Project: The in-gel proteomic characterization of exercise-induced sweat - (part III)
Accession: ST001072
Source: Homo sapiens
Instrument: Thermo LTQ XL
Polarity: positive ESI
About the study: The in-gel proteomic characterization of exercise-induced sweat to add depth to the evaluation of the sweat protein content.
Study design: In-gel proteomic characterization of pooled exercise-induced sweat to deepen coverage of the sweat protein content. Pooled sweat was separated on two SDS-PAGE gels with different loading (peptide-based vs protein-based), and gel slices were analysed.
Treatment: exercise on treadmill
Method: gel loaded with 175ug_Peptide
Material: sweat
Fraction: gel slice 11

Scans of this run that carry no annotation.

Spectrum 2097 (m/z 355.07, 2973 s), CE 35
m/e, Rel. Int. (%)
226.87, 2
267.02, 100
269.99, 3
284.99, 10
295.62, 3
310.81, 6
318.87, 2
327.28, 4
334.94, 3
336.32, 8
337.05, 29
338.06, 4
339.03, 3
354.77, 3

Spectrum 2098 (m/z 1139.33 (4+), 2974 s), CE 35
m/e, Rel. Int. (%)
836.67, 45
958.79, 54
1010.07, 30
1045.58, 54
1063.80, 36
1103.99, 35
1110.67, 39
1112.03, 37
1118.59, 31
1120.97, 100
1121.96, 39
1124.46, 33
1202.15, 57
1207.24, 30
1230.62, 34
1236.58, 34
1258.69, 42
1326.53, 34
1375.27, 39
1429.53, 38
1437.50, 32
1438.31, 30

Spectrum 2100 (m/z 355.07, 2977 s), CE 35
m/e, Rel. Int. (%)
241.18, 3
260.97, 2
266.98, 100
275.03, 2
284.95, 15
295.16, 3
308.92, 5
311.15, 3
313.76, 3
319.12, 4
327.02, 4
331.84, 2
334.94, 3
336.34, 10
337.04, 33
338.03, 4
339.25, 2
355.14, 2

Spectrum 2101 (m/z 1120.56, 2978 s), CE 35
m/e, Rel. Int. (%)
779.48, 19
860.54, 14
878.44, 48
890.31, 17
893.56, 13
970.22, 12
973.57, 14
989.69, 20
991.55, 18
1006.68, 14
1007.69, 82
1021.50, 21
1058.95, 12
1066.44, 18
1074.23, 14
1075.48, 18
1085.48, 20
1092.53, 59
1102.06, 58
1102.87, 100
1103.72, 47
1107.56, 24

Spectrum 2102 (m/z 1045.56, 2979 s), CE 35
m/e, Rel. Int. (%)
521.32, 10
539.29, 7
652.69, 5
741.50, 6
749.52, 5
758.53, 14
845.31, 9
988.38, 5
992.61, 6
997.06, 6
998.67, 7
1001.56, 25
1009.14, 10
1010.19, 18
1011.82, 8
1014.48, 9
1015.68, 20
1016.83, 7
1022.97, 7
1026.94, 27
1027.67, 100
1028.68, 33

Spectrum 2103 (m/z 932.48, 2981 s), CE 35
m/e, Rel. Int. (%)
521.30, 9
584.38, 9
741.50, 11
758.39, 15
816.67, 7
817.70, 13
872.47, 17
885.87, 9
887.71, 17
888.64, 17
889.57, 8
896.34, 23
897.41, 20
898.44, 9
902.62, 40
904.54, 7
908.64, 9
913.53, 39
914.54, 100
915.38, 47
918.13, 9
919.33, 8

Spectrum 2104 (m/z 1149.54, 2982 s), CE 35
m/e, Rel. Int. (%)
409.33, 17
684.49, 14
693.52, 14
775.10, 14
944.54, 16
947.29, 15
1012.99, 12
1018.50, 12
1038.43, 20
1058.78, 14
1094.80, 15
1102.62, 36
1105.33, 22
1106.37, 19
1107.73, 19
1114.56, 42
1121.07, 20
1127.29, 18
1128.06, 20
1130.77, 56
1131.71, 95
1132.72, 100

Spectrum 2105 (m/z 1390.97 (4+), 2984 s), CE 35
m/e, Rel. Int. (%)
878.38, 39
932.51, 49
1144.29, 40
1201.43, 44
1316.34, 58
1330.51, 43
1338.48, 56
1343.99, 82
1348.86, 38
1372.65, 53
1437.50, 100
1438.26, 42
1480.76, 37
1481.76, 38
1523.48, 70
1543.80, 48
1556.20, 43
1560.89, 43
1561.90, 94
1632.48, 66
1633.36, 52
1830.27, 37

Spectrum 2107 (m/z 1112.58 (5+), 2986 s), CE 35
m/e, Rel. Int. (%)
836.71, 22
932.44, 26
951.35, 26
958.98, 61
1045.72, 29
1049.51, 28
1053.20, 57
1171.68, 40
1196.31, 50
1201.57, 51
1202.53, 24
1220.98, 23
1224.70, 100
1225.43, 42
1252.99, 31
1258.13, 28
1281.89, 75
1332.48, 30
1334.57, 30
1343.61, 45
1344.46, 27
1438.04, 40

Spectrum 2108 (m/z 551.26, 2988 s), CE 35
m/e, Rel. Int. (%)
252.09, 18
347.19, 9
414.87, 6
437.36, 17
438.25, 7
455.02, 5
456.99, 12
457.96, 5
490.80, 4
491.91, 7
493.01, 4
505.17, 7
506.26, 11
507.10, 8
513.29, 6
514.95, 17
516.20, 12
523.29, 21
531.23, 14
532.41, 21
533.13, 90
534.30, 100

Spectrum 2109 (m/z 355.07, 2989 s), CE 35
m/e, Rel. Int. (%)
241.03, 2
266.94, 100
269.09, 2
270.21, 3
284.99, 12
291.11, 3
309.24, 2
310.32, 4
311.14, 5
313.90, 4
318.98, 4
326.94, 6
335.03, 5
336.26, 6
337.02, 34
337.86, 5
339.24, 6
354.77, 3

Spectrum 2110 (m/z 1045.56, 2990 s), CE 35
m/e, Rel. Int. (%)
555.67, 8
758.55, 22
845.68, 9
914.38, 8
930.97, 26
932.16, 10
965.62, 10
969.92, 8
975.75, 7
980.76, 13
991.29, 18
1001.85, 28
1009.56, 20
1011.91, 9
1015.53, 40
1017.20, 16
1023.12, 10
1024.86, 17
1025.59, 9
1026.98, 52
1027.66, 100
1028.61, 50

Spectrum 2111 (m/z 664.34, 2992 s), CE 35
m/e, Rel. Int. (%)
365.27, 6
477.93, 9
527.24, 6
528.09, 7
550.06, 14
551.19, 34
570.22, 9
579.49, 6
604.79, 12
609.89, 6
610.99, 7
617.42, 9
618.31, 9
619.31, 22
627.94, 11
629.04, 9
636.33, 30
643.98, 14
645.36, 20
646.24, 100
647.44, 69
663.98, 7

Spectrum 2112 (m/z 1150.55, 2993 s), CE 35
m/e, Rel. Int. (%)
409.36, 10
578.63, 6
683.98, 9
684.67, 5
712.51, 7
723.07, 6
797.55, 7
890.46, 6
944.72, 8
1071.83, 5
1085.64, 6
1087.37, 8
1092.12, 10
1104.15, 6
1105.99, 7
1109.76, 10
1114.72, 25
1115.68, 7
1119.31, 6
1131.42, 20
1132.41, 100
1133.65, 43

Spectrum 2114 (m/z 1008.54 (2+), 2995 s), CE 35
m/e, Rel. Int. (%)
714.84, 25
758.48, 39
836.67, 100
845.52, 39
894.01, 31
932.58, 90
933.59, 23
942.38, 40
951.03, 95
951.80, 42
971.55, 56
972.42, 48
975.91, 36
989.74, 58
990.69, 58
991.85, 43
1045.65, 87
1046.66, 21
1084.68, 43
1201.73, 52
1202.78, 21
1314.73, 30

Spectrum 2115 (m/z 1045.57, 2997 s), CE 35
m/e, Rel. Int. (%)
521.15, 14
698.47, 15
758.52, 28
828.48, 12
845.63, 11
930.94, 15
949.52, 10
968.67, 11
983.50, 10
985.55, 15
997.65, 10
1001.88, 20
1003.70, 10
1008.36, 10
1009.35, 24
1015.49, 33
1023.64, 11
1025.07, 13
1025.99, 11
1027.00, 62
1027.76, 100
1028.72, 46

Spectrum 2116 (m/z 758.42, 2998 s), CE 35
m/e, Rel. Int. (%)
497.24, 12
622.05, 14
642.64, 10
644.08, 24
645.11, 8
664.10, 21
667.86, 8
673.33, 9
696.47, 16
697.54, 9
698.72, 50
710.45, 9
711.79, 26
714.19, 33
722.16, 37
723.27, 25
730.75, 9
738.10, 12
739.16, 8
739.83, 100
740.55, 95
741.56, 52

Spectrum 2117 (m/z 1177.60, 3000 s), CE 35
m/e, Rel. Int. (%)
692.28, 18
719.49, 20
761.34, 17
860.50, 25
878.47, 48
973.57, 20
1064.64, 37
1078.56, 25
1081.91, 18
1102.36, 19
1131.36, 15
1132.55, 29
1133.70, 17
1138.91, 26
1141.06, 18
1142.25, 25
1146.25, 15
1149.44, 67
1150.29, 17
1158.90, 53
1159.62, 100
1160.70, 64

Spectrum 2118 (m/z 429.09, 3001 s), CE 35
m/e, Rel. Int. (%)
258.15, 6
300.75, 5
316.21, 9
335.02, 10
341.12, 100
356.95, 6
358.99, 7
373.18, 7
375.08, 6
382.62, 6
383.72, 7
384.77, 9
387.98, 10
393.08, 12
394.11, 5
400.07, 5
401.10, 8
409.09, 13
410.23, 33
411.01, 93
411.98, 18
429.11, 7

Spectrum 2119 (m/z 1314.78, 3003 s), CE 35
m/e, Rel. Int. (%)
740.59, 10
801.66, 11
826.48, 9
844.61, 10
898.62, 15
998.09, 9
1158.85, 10
1181.43, 10
1208.30, 10
1251.55, 13
1254.88, 49
1266.97, 36
1270.68, 35
1273.97, 27
1278.96, 11
1280.05, 12
1280.76, 10
1293.03, 17
1293.89, 17
1296.07, 16
1296.69, 100
1297.75, 25

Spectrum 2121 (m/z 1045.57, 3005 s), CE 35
m/e, Rel. Int. (%)
567.41, 7
758.42, 12
827.64, 7
903.29, 10
930.68, 19
932.83, 7
967.27, 9
981.45, 14
985.08, 8
985.73, 12
992.63, 8
998.83, 14
1001.55, 18
1009.06, 13
1009.83, 8
1015.69, 46
1017.90, 15
1023.60, 12
1024.23, 8
1026.78, 29
1027.56, 100
1028.63, 48

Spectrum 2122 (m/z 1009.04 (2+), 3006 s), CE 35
m/e, Rel. Int. (%)
758.48, 27
780.18, 16
836.81, 100
845.51, 25
932.55, 81
933.70, 27
951.22, 83
952.06, 61
964.45, 11
971.41, 44
972.58, 22
976.31, 16
977.49, 14
990.72, 38
991.73, 43
1045.58, 47
1046.65, 27
1084.63, 22
1085.71, 14
1201.72, 58
1202.83, 30
1314.80, 16

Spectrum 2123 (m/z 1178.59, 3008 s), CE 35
m/e, Rel. Int. (%)
861.54, 22
973.52, 11
974.96, 12
991.54, 13
1048.62, 12
1062.24, 21
1064.36, 39
1065.62, 17
1078.64, 21
1079.67, 12
1097.75, 15
1103.46, 14
1134.04, 16
1142.10, 17
1149.60, 51
1150.66, 18
1151.71, 13
1157.41, 14
1159.75, 100
1160.61, 100
1161.64, 23
1162.97, 16

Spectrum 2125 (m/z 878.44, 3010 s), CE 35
m/e, Rel. Int. (%)
480.21, 6
551.39, 10
650.13, 6
651.29, 5
664.28, 9
733.51, 5
747.39, 5
761.44, 17
763.60, 10
764.56, 8
765.54, 42
779.30, 10
818.73, 6
832.60, 7
833.48, 16
842.38, 7
843.45, 15
849.93, 12
850.61, 44
858.04, 5
860.27, 100
861.53, 93

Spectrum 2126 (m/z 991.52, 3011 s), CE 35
m/e, Rel. Int. (%)
551.46, 10
664.60, 8
692.36, 8
763.49, 8
779.51, 8
860.34, 12
861.66, 14
862.72, 10
876.73, 10
877.54, 19
878.56, 67
892.47, 18
944.89, 10
946.00, 13
946.75, 17
954.51, 8
955.57, 10
956.70, 11
963.45, 64
972.55, 23
973.49, 100
974.54, 69

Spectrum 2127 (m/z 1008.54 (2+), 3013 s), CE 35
m/e, Rel. Int. (%)
758.47, 16
780.01, 18
828.05, 22
836.76, 70
845.59, 42
893.92, 22
932.57, 41
933.56, 32
943.72, 14
951.41, 100
971.52, 37
976.11, 27
988.00, 28
990.32, 58
991.46, 45
992.13, 14
1045.54, 35
1046.51, 19
1084.72, 21
1201.73, 42
1202.80, 15
1314.91, 25

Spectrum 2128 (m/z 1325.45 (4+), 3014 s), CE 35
m/e, Rel. Int. (%)
860.86, 34
1201.70, 34
1260.61, 43
1265.83, 26
1279.92, 28
1281.90, 30
1289.22, 48
1292.62, 75
1295.74, 31
1296.95, 100
1302.67, 38
1307.19, 46
1309.39, 28
1391.24, 41
1483.31, 36
1497.94, 38
1514.72, 27
1560.58, 26
1577.15, 30
1632.11, 30
1665.07, 27
1687.84, 29

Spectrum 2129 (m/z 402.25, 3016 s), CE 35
m/e, Rel. Int. (%)
214.95, 5
233.26, 14
270.04, 12
283.21, 9
308.26, 9
342.25, 5
356.68, 8
357.84, 16
359.10, 8
360.83, 23
361.84, 5
365.55, 5
366.33, 8
367.22, 5
373.63, 7
374.24, 8
375.18, 5
383.27, 100
384.07, 84
384.99, 49
385.97, 41
387.08, 72

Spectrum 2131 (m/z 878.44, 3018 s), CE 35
m/e, Rel. Int. (%)
480.31, 7
551.39, 12
650.47, 10
664.62, 9
692.27, 10
746.38, 7
747.48, 9
749.44, 7
761.43, 19
763.73, 17
764.85, 12
765.54, 47
779.45, 12
818.97, 8
832.66, 10
833.51, 17
842.77, 8
843.47, 19
850.39, 63
859.65, 40
860.56, 86
861.49, 100

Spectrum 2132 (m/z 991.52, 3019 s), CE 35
m/e, Rel. Int. (%)
648.56, 12
664.51, 16
763.59, 18
777.35, 17
805.60, 16
850.67, 13
860.48, 45
861.60, 12
874.57, 29
875.57, 14
876.76, 48
877.73, 14
878.55, 100
892.49, 20
945.28, 17
946.03, 16
946.83, 18
956.11, 18
963.73, 70
972.69, 62
973.56, 72
974.44, 98

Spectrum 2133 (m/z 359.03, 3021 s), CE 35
m/e, Rel. Int. (%)
212.11, 5
265.01, 4
269.12, 3
270.10, 3
295.35, 3
298.69, 3
299.84, 3
300.95, 5
313.16, 6
315.02, 5
317.11, 4
317.87, 6
323.10, 5
324.23, 3
327.13, 6
330.36, 4
331.20, 7
339.11, 7
340.23, 15
341.00, 100
342.11, 12
358.92, 7

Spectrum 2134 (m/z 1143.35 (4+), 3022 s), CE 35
m/e, Rel. Int. (%)
830.80, 24
845.87, 27
932.55, 37
951.75, 34
952.74, 35
1028.55, 24
1095.08, 24
1097.16, 24
1112.58, 43
1122.85, 29
1124.80, 100
1126.02, 23
1127.71, 34
1169.76, 34
1202.22, 50
1206.93, 27
1212.85, 39
1333.06, 24
1380.53, 28
1437.56, 95
1438.37, 71
1695.56, 39

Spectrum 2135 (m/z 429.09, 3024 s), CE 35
m/e, Rel. Int. (%)
301.21, 5
315.08, 4
316.17, 8
334.98, 13
341.03, 86
358.49, 8
365.26, 4
366.22, 4
367.17, 4
370.11, 5
371.07, 6
375.02, 5
383.23, 6
385.19, 10
387.60, 12
393.01, 14
401.12, 6
409.20, 13
410.32, 32
411.12, 100
412.14, 15
429.19, 7

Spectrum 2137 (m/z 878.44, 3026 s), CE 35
m/e, Rel. Int. (%)
551.27, 7
579.23, 6
650.38, 9
664.44, 10
692.38, 10
741.61, 10
761.24, 12
762.48, 6
763.64, 12
764.86, 15
765.57, 37
779.63, 10
818.86, 9
831.84, 10
833.47, 16
841.99, 7
843.50, 12
849.83, 7
850.57, 43
859.46, 17
860.41, 100
861.44, 92

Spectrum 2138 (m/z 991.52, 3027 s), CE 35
m/e, Rel. Int. (%)
551.46, 9
664.24, 16
761.59, 11
777.35, 14
805.52, 13
854.51, 10
860.59, 20
862.55, 12
875.74, 11
877.17, 30
878.42, 81
892.53, 25
897.54, 13
945.02, 10
946.32, 21
956.70, 11
961.99, 14
963.36, 60
970.87, 10
972.88, 78
973.68, 83
974.59, 100

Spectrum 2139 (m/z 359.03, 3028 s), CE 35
m/e, Rel. Int. (%)
212.09, 7
244.37, 2
245.14, 2
265.01, 4
268.06, 2
269.03, 3
270.10, 6
282.93, 3
297.96, 2
299.06, 4
313.22, 4
314.45, 3
315.10, 5
317.26, 3
317.96, 6
322.94, 5
327.03, 3
331.14, 3
338.85, 7
340.93, 100
342.13, 8
359.00, 5

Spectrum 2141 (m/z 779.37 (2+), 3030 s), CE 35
m/e, Rel. Int. (%)
480.19, 17
534.33, 19
551.28, 39
646.52, 13
647.44, 12
648.56, 12
649.43, 11
664.32, 69
665.22, 22
666.37, 46
719.84, 12
732.95, 15
734.24, 22
742.79, 17
744.45, 23
751.60, 37
758.66, 28
760.65, 59
761.42, 93
762.40, 100
932.55, 20
1045.75, 13

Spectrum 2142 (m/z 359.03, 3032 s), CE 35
m/e, Rel. Int. (%)
211.49, 4
212.10, 8
245.10, 3
261.09, 3
264.75, 3
269.03, 5
270.07, 7
271.11, 5
312.90, 4
314.14, 5
315.09, 9
317.12, 4
317.98, 9
323.06, 7
327.02, 4
331.13, 5
339.03, 8
340.23, 21
341.00, 100
342.07, 12
343.12, 3
358.91, 7

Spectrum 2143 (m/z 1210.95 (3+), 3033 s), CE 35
m/e, Rel. Int. (%)
714.48, 15
1008.56, 62
1009.36, 40
1074.84, 18
1084.42, 100
1085.35, 33
1140.04, 20
1177.76, 17
1187.66, 14
1192.46, 24
1193.52, 19
1195.07, 17
1334.44, 14
1350.40, 27
1458.37, 17
1461.63, 32
1462.84, 17
1531.31, 27
1567.53, 29
1623.92, 20
1741.64, 16
1742.42, 21

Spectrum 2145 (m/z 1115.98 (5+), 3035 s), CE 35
m/e, Rel. Int. (%)
932.35, 49
942.80, 25
1039.88, 25
1043.89, 39
1045.67, 30
1053.36, 26
1056.25, 27
1097.36, 32
1098.46, 33
1099.10, 100
1099.80, 59
1103.04, 88
1103.74, 39
1171.38, 28
1195.76, 29
1209.07, 26
1212.81, 28
1228.91, 33
1257.18, 34
1296.76, 38
1308.13, 26
1343.89, 60

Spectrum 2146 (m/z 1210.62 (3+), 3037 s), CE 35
m/e, Rel. Int. (%)
764.51, 38
1009.20, 62
1055.46, 31
1084.02, 100
1140.14, 38
1148.42, 77
1165.38, 44
1177.33, 45
1179.88, 43
1183.28, 36
1191.69, 95
1192.59, 44
1193.58, 30
1289.72, 36
1359.52, 32
1406.72, 41
1457.96, 34
1458.67, 36
1461.78, 32
1531.38, 52
1632.87, 39
1701.40, 32

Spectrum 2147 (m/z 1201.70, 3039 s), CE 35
m/e, Rel. Int. (%)
758.58, 18
783.65, 25
826.70, 22
940.76, 23
1045.82, 32
1068.27, 24
1125.15, 34
1141.56, 75
1144.55, 24
1157.77, 100
1164.93, 30
1165.62, 22
1166.54, 17
1168.74, 28
1170.28, 36
1171.06, 26
1172.13, 22
1176.66, 22
1183.20, 58
1183.86, 94
1184.71, 78
1186.66, 22

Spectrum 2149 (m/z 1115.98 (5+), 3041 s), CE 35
m/e, Rel. Int. (%)
951.07, 25
964.00, 36
1043.55, 31
1056.19, 28
1079.10, 28
1093.96, 41
1095.09, 25
1096.51, 46
1097.63, 45
1099.01, 92
1099.83, 100
1103.25, 64
1171.35, 23
1200.48, 34
1209.21, 27
1213.41, 42
1229.06, 97
1252.84, 33
1257.54, 31
1266.04, 25
1286.23, 24
1438.13, 44

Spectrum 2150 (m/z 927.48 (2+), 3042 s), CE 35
m/e, Rel. Int. (%)
788.51, 13
790.73, 13
812.78, 45
847.45, 16
857.61, 12
864.74, 15
867.70, 20
877.19, 12
882.14, 21
883.34, 15
890.52, 13
891.22, 20
900.34, 15
901.61, 14
904.24, 12
905.94, 16
906.95, 20
908.93, 100
909.82, 37
1001.20, 13
1045.14, 22
1196.91, 15

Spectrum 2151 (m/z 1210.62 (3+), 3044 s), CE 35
m/e, Rel. Int. (%)
829.30, 29
960.15, 22
1008.73, 31
1077.47, 23
1084.37, 61
1092.90, 34
1148.59, 36
1156.73, 22
1163.52, 28
1164.63, 28
1177.80, 89
1179.39, 29
1181.86, 27
1183.37, 31
1191.96, 100
1192.82, 54
1193.81, 23
1269.11, 30
1365.79, 26
1457.84, 31
1531.95, 36
1741.61, 23

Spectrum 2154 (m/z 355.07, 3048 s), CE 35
m/e, Rel. Int. (%)
266.98, 100
284.97, 15
309.14, 2
310.81, 4
326.11, 2
327.23, 3
335.10, 5
336.37, 10
337.00, 31
337.75, 3
338.51, 2
339.15, 3
354.85, 3

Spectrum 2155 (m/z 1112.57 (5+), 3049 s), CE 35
m/e, Rel. Int. (%)
959.11, 51
1053.07, 69
1090.44, 20
1094.17, 19
1095.19, 27
1099.73, 19
1170.88, 32
1171.76, 52
1180.22, 20
1196.12, 29
1197.23, 22
1220.34, 19
1225.08, 100
1250.89, 30
1253.34, 34
1282.13, 65
1325.96, 23
1334.15, 23
1334.88, 24
1343.78, 40
1437.57, 29
1438.71, 21

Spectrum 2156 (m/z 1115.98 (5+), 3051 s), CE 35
m/e, Rel. Int. (%)
845.44, 39
942.52, 28
989.35, 30
1007.80, 37
1045.40, 30
1053.62, 45
1056.03, 49
1056.73, 31
1071.06, 36
1089.66, 51
1096.65, 40
1097.60, 56
1098.88, 47
1100.04, 100
1103.24, 87
1200.26, 62
1201.50, 40
1224.98, 46
1229.10, 71
1257.01, 74
1286.13, 50
1344.00, 44

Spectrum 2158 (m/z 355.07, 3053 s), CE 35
m/e, Rel. Int. (%)
266.96, 100
284.84, 13
309.08, 2
311.15, 4
314.01, 3
334.99, 3
336.31, 8
337.03, 35
337.90, 4
339.07, 7
354.98, 3

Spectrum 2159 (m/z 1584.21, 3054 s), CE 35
m/e, Rel. Int. (%)
557.07, 21
801.23, 18
926.42, 15
964.76, 44
1083.67, 10
1100.52, 12
1168.41, 42
1199.88, 76
1245.27, 29
1363.74, 37
1452.33, 18
1456.14, 25
1486.42, 50
1534.74, 53
1547.39, 50
1548.37, 11
1551.76, 100
1552.83, 11
1555.34, 24
1564.95, 35
1565.87, 85
1569.15, 41

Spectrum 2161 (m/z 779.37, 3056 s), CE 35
m/e, Rel. Int. (%)
437.22, 9
480.34, 20
534.42, 9
551.28, 22
642.51, 7
646.49, 10
647.58, 10
648.73, 9
664.24, 27
665.10, 21
666.30, 31
719.93, 16
733.14, 11
734.42, 13
740.97, 8
743.03, 23
744.32, 24
751.38, 34
758.85, 9
760.46, 30
761.36, 100
762.40, 88

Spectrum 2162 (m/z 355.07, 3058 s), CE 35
m/e, Rel. Int. (%)
260.99, 4
266.99, 100
268.88, 2
284.86, 18
291.18, 2
309.18, 2
311.16, 3
327.09, 3
335.07, 2
336.24, 7
337.01, 37
338.08, 4
339.09, 5
354.80, 2

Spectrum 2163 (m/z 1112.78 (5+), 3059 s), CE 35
m/e, Rel. Int. (%)
878.48, 38
959.08, 71
998.94, 38
1053.20, 47
1094.34, 52
1095.09, 42
1096.34, 52
1143.07, 100
1171.59, 87
1195.88, 44
1202.46, 38
1220.50, 58
1225.07, 95
1251.50, 50
1253.17, 53
1281.31, 37
1282.26, 82
1325.92, 40
1332.28, 37
1334.66, 63
1343.42, 69
1437.67, 64

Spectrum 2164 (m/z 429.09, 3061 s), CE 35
m/e, Rel. Int. (%)
315.10, 6
316.01, 4
334.98, 13
340.96, 100
358.23, 6
366.10, 5
369.07, 4
369.95, 4
374.76, 9
382.39, 4
383.40, 7
384.40, 4
385.19, 10
387.89, 7
393.03, 15
399.99, 4
405.49, 4
408.87, 12
410.34, 31
411.08, 77
412.04, 14
428.91, 6

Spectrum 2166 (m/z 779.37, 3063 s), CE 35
m/e, Rel. Int. (%)
437.19, 15
480.28, 26
534.19, 10
551.28, 34
591.18, 11
642.91, 12
646.86, 18
647.55, 16
664.28, 40
664.99, 34
666.25, 44
719.92, 31
732.80, 13
734.14, 13
742.86, 42
744.35, 21
751.48, 40
758.20, 12
758.96, 18
760.59, 66
761.37, 88
762.38, 100

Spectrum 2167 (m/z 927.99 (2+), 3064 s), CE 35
m/e, Rel. Int. (%)
780.13, 25
813.08, 25
814.00, 28
834.87, 20
845.88, 20
855.11, 25
864.13, 22
881.95, 37
891.31, 42
899.69, 20
904.07, 23
908.67, 22
909.31, 100
910.15, 65
973.24, 20
990.34, 22
1129.34, 44
1158.19, 22
1182.95, 26
1197.56, 29
1201.36, 59
1296.80, 20

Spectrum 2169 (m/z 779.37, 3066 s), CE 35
m/e, Rel. Int. (%)
436.91, 8
480.26, 18
534.31, 10
551.22, 23
591.34, 8
601.41, 10
647.48, 12
663.90, 8
664.71, 45
666.30, 44
719.80, 15
733.16, 12
734.33, 13
741.01, 9
742.79, 23
744.18, 19
751.53, 23
758.56, 15
759.55, 8
760.44, 15
761.28, 100
762.40, 75

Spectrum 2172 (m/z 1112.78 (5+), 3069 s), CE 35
m/e, Rel. Int. (%)
932.57, 40
953.47, 67
958.88, 76
1052.91, 47
1065.56, 36
1094.76, 53
1096.97, 33
1171.52, 66
1173.05, 30
1196.18, 82
1201.61, 45
1224.39, 47
1225.08, 100
1225.92, 32
1253.37, 31
1273.18, 28
1281.99, 66
1332.64, 43
1338.20, 32
1343.17, 66
1344.04, 57
1437.86, 89

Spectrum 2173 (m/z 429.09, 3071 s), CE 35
m/e, Rel. Int. (%)
316.08, 5
335.02, 13
341.02, 100
358.75, 4
367.10, 5
369.89, 4
373.08, 4
374.99, 8
383.19, 9
384.55, 11
385.23, 9
387.61, 9
390.97, 4
393.09, 10
400.22, 5
401.14, 5
408.31, 4
409.06, 8
410.38, 42
411.09, 69
412.12, 7
428.86, 8

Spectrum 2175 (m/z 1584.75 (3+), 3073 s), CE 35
m/e, Rel. Int. (%)
1084.76, 26
1095.72, 16
1305.16, 14
1318.85, 14
1356.71, 37
1485.79, 20
1540.94, 21
1552.42, 19
1555.78, 27
1559.83, 64
1563.33, 100
1566.81, 95
1632.46, 70
1636.87, 20
1644.05, 28
1666.41, 32
1667.92, 17
1835.67, 73
1857.50, 17
1858.51, 73
1924.56, 40
1974.53, 82

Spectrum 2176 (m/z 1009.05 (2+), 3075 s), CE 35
m/e, Rel. Int. (%)
658.57, 21
758.32, 16
836.82, 100
894.12, 25
895.00, 19
932.55, 41
933.69, 19
951.12, 51
951.89, 59
965.44, 19
971.43, 56
973.48, 18
976.42, 25
987.86, 19
990.75, 90
991.60, 40
1045.35, 29
1046.91, 17
1201.77, 32
1202.76, 30
1258.74, 17
1314.79, 24

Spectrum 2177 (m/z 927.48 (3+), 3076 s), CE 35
m/e, Rel. Int. (%)
790.89, 22
812.88, 45
845.49, 12
847.83, 16
850.62, 23
864.13, 16
865.11, 11
867.85, 13
880.52, 15
881.37, 15
882.26, 12
888.97, 16
890.36, 22
891.09, 24
898.66, 16
903.83, 26
905.26, 12
906.87, 48
907.93, 27
909.06, 100
910.21, 40
1034.13, 14

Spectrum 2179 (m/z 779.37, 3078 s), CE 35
m/e, Rel. Int. (%)
437.24, 10
480.38, 25
551.34, 38
647.35, 12
664.34, 55
665.15, 12
666.33, 39
685.36, 13
719.81, 29
733.16, 11
734.20, 14
734.94, 12
742.87, 16
743.54, 9
744.54, 21
751.38, 42
758.46, 11
759.17, 16
760.22, 14
760.98, 100
761.76, 95
762.58, 56
